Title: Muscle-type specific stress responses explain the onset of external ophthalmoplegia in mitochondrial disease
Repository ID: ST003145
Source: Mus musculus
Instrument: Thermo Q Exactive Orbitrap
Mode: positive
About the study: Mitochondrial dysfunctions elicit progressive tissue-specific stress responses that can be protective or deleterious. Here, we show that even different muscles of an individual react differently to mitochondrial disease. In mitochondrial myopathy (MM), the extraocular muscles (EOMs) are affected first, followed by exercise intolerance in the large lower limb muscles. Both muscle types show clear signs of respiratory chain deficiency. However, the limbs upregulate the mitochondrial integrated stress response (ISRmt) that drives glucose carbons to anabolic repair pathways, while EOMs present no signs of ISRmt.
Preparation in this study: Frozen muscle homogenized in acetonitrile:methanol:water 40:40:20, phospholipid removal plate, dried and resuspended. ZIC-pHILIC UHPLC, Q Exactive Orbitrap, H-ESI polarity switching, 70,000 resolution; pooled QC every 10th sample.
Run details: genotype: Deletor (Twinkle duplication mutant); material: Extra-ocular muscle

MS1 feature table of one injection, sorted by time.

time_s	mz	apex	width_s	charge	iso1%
1247	137.081	1.6e5	60	-	-
1250	132.077	2.9e5	5	-	-
1250	212.085	1.0e5	38	-	-
1251	58.065	1.6e5	18	-	-
1252	112.087	6.9e5	18	-	-
1253	212.087	1.2e5	25	-	-
1261	180.044	2.0e5	357	-	-
1262	139.018	1.6e6	17	-	-
1262	123.040	1.2e6	38	1	4
1262	97.991	7.7e5	39	1	2
1262	83.060	7.7e5	26	-	-
1262	171.959	2.0e5	54	-	-
1262	137.984	9.0e4	41	-	-
1263	212.986	1.9e5	55	-	-
1265	139.018	1.2e6	17	-	-
1269	104.071	1.6e6	58	-	-
1269	112.087	8.5e5	90	-	-
1269	139.123	4.4e5	25	-	-
1269	98.984	1.1e5	6	-	-
1272	251.000	2.5e5	20	-	-
1272	346.032	2.5e5	20	-	-
1272	344.035	2.4e5	20	-	-
1272	143.154	1.0e5	244	-	-
1272	428.276	1.0e5	20	-	-
1272	332.999	9.0e4	20	-	-
1272	348.029	8.8e4	19	-	-
1274	331.002	7.6e5	20	-	-
1274	372.066	3.2e5	19	1	13
1274	284.961	1.0e5	19	-	-
1275	132.077	4.2e5	5	-	-
1275	252.997	1.7e5	20	-	-
1275	98.984	1.6e5	17	-	-
1275	177.055	1.4e5	19	-	-
1275	376.060	9.8e4	19	-	-
1277	279.159	3.7e5	19	-	-
1277	436.342	2.0e5	14	1	27
1277	416.373	9.7e4	14	-	-
1278	391.284	4.0e5	18	1	30
1278	464.374	2.7e5	14	1	32
1278	144.138	9.0e4	41	-	-
1280	419.315	5.7e5	16	1	29
1280	149.023	5.4e5	19	1	11
1280	228.232	2.6e5	31	1	15
1280	115.123	2.3e5	26	-	-
1280	288.253	2.1e5	23	1	21
1280	111.092	1.7e5	23	-	-
1281	544.457	1.4e5	12	1	35
1281	327.078	1.3e5	14	-	-
1283	256.263	1.6e5	19	-	-
1283	516.426	1.6e5	14	1	29
1283	200.201	1.2e5	19	-	-
1283	680.480	1.1e5	12	1	52
1283	184.181	1.1e5	39	-	-
1283	163.075	1.0e5	20	-	-
1283	383.400	9.5e4	16	-	-
1283	138.091	9.1e4	42	-	-
1284	113.107	2.8e5	23	-	-
1284	223.097	1.3e5	20	-	-
1286	338.342	9.2e5	20	1	24
1286	172.170	1.4e5	29	-	-
1286	214.126	1.3e5	18	-	-
1286	210.197	8.9e4	29	-	-
1287	366.373	1.4e5	23	1	27
1287	220.170	1.1e5	17	-	-
1288	226.123	1.7e5	17	-	-
1290	122.096	1.1e5	22	-	-
1293	163.123	9.4e4	26	-	-
1294	123.055	1.2e6	55	1	6
1294	136.022	9.1e5	26	1	8
1294	217.107	7.0e5	30	1	11
1294	69.045	4.4e5	113	-	-
1294	234.134	4.4e5	31	1	9
1294	404.187	2.6e5	22	1	29
1294	156.138	1.0e5	54	-	-
1296	198.185	9.2e5	20	1	14
1298	158.096	8.0e5	16	1	8
1298	72.081	5.7e5	60	1	6
1298	222.103	3.5e5	14	1	15
1298	264.124	1.9e5	24	1	18
1298	173.081	1.7e5	26	-	-
1299	104.071	1.9e6	18	-	-
1299	88.076	1.6e6	17	1	4
1302	160.112	8.7e4	21	-	-
1305	213.102	1.5e5	17	-	-
1307	104.071	1.7e6	13	-	-
1308	88.076	1.4e6	5	-	-
1308	233.111	3.1e5	17	1	12
1313	202.180	1.1e6	67	-	-
1313	198.128	2.8e5	17	-	-
1313	139.988	1.1e5	68	-	-
1313	193.002	1.1e5	87	-	-
1317	203.184	1.2e5	66	-	-
1321	288.150	1.3e5	25	-	-
1324	300.992	2.7e5	20	1	14
1331	82.053	1.1e6	14	-	-
1335	104.071	1.6e6	7	-	-
1338	82.053	1.2e6	7	-	-
1357	104.071	1.6e6	14	-	-
1359	82.053	1.4e6	10	-	-
1366	114.066	2.0e6	10	-	-
